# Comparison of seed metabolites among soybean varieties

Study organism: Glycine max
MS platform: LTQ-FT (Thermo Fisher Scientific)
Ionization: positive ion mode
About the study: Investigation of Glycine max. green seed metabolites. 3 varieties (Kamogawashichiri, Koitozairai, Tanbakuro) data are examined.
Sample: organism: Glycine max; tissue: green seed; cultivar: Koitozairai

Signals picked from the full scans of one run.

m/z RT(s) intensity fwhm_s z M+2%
391.291 2862 3.8e3 45 1 -
391.274 2862 3.7e3 37 1 -
391.296 2862 2.4e3 34 - -
391.301 2862 1.8e3 32 - -
561.820 2862 1.8e3 115 - -
380.022 2862 1.6e3 88 - -
610.236 2862 1.1e3 22 - -
811.377 2862 9.4e2 24 - -
391.263 2864 2.2e3 32 1 -
1000.565 2864 1.1e3 27 - -
1141.710 2864 9.2e2 17 - -
195.640 2867 1.7e3 27 - -
1118.646 2867 1.6e3 24 1 -
1124.764 2867 1.4e3 110 - -
740.487 2869 3.9e3 136 - -
740.581 2869 2.0e3 52 - -
846.593 2869 1.9e3 25 - -
787.605 2869 1.3e3 12 - -
698.557 2869 1.2e3 24 - -
559.353 2869 1.2e3 65 - -
391.306 2869 1.1e3 32 - -
685.451 2869 8.2e2 10 - -
778.582 2872 9.8e2 24 - -
1101.610 2874 1.6e3 24 - -
999.559 2874 1.6e3 37 - -
370.253 2874 1.5e3 67 - -
810.394 2874 1.0e3 32 2 -
381.035 2876 2.4e3 68 - -
308.001 2876 1.8e3 59 - -
872.628 2876 1.3e3 20 - -
117.589 2876 1.1e3 27 - -
1121.726 2876 1.0e3 15 - -
1124.596 2879 2.1e3 34 - -
732.563 2879 1.5e3 17 - -
551.351 2879 1.4e3 24 - -
188.017 2879 1.2e3 193 - -
742.530 2881 4.4e3 125 - -
810.349 2881 1.1e3 29 - -
1123.469 2881 1.0e3 27 - -
1133.647 2881 9.8e2 12 - -
740.562 2884 3.6e3 128 - -
376.019 2884 2.9e3 39 - -
380.027 2884 1.1e3 120 - -
609.230 2886 1.4e3 96 - -
1125.516 2886 1.0e3 12 - -
1123.708 2889 6.1e3 35 1 -
1139.568 2889 2.4e3 246 1 -
382.029 2889 1.6e3 163 - -
1139.525 2889 1.4e3 101 - -
1123.783 2889 1.4e3 53 - -
1141.749 2889 1.2e3 60 - -
740.601 2889 8.3e2 72 - -
740.544 2891 4.8e3 154 1 16
1139.698 2891 4.3e3 258 1 -
1119.696 2891 3.0e3 15 - -
779.542 2891 2.9e3 152 - -
1102.536 2891 1.6e3 51 - -
540.947 2894 3.1e3 17 - -
236.184 2894 3.0e3 53 - -
378.016 2894 3.0e3 27 - -
727.511 2894 2.6e3 35 - -
1132.708 2894 2.5e3 15 - -
1123.593 2894 2.4e3 135 - -
728.523 2894 2.3e3 20 - -
704.522 2894 1.3e3 18 - -
1139.742 2896 2.7e3 275 - -
625.458 2896 1.6e3 65 - -
1139.786 2896 1.6e3 49 - -
370.258 2896 1.5e3 130 - -
1102.621 2896 1.0e3 60 - -
569.807 2896 9.5e2 54 - -
378.005 2896 9.0e2 57 - -
740.448 2899 2.9e3 86 1 -
741.566 2899 1.8e3 96 - -
1133.793 2899 1.5e3 50 - -
1119.634 2899 1.5e3 140 - -
569.827 2899 1.3e3 47 - -
1125.744 2899 1.1e3 44 - -
741.584 2899 1.1e3 86 - -
740.413 2899 9.4e2 31 - -
610.309 2899 8.7e2 62 - -
1140.483 2899 8.7e2 15 - -
778.498 2904 1.3e3 45 - -
376.053 2904 1.3e3 84 - -
377.043 2904 1.3e3 49 - -
872.527 2904 1.0e3 26 - -
188.018 2904 8.2e2 18 - -
1141.708 2906 1.6e3 25 - -
1141.620 2906 1.3e3 63 - -
609.294 2909 3.0e3 33 - -
370.253 2909 1.7e3 50 - -
787.605 2909 1.0e3 28 - -
1132.568 2909 8.5e2 47 - -
1133.711 2911 2.2e3 33 1 -
741.490 2911 2.1e3 104 - -
1132.653 2911 1.3e3 46 - -
433.367 2914 1.0e3 33 - -
609.267 2917 1.6e3 39 - -
569.834 2917 9.5e2 15 - -
379.032 2917 8.3e2 38 - -
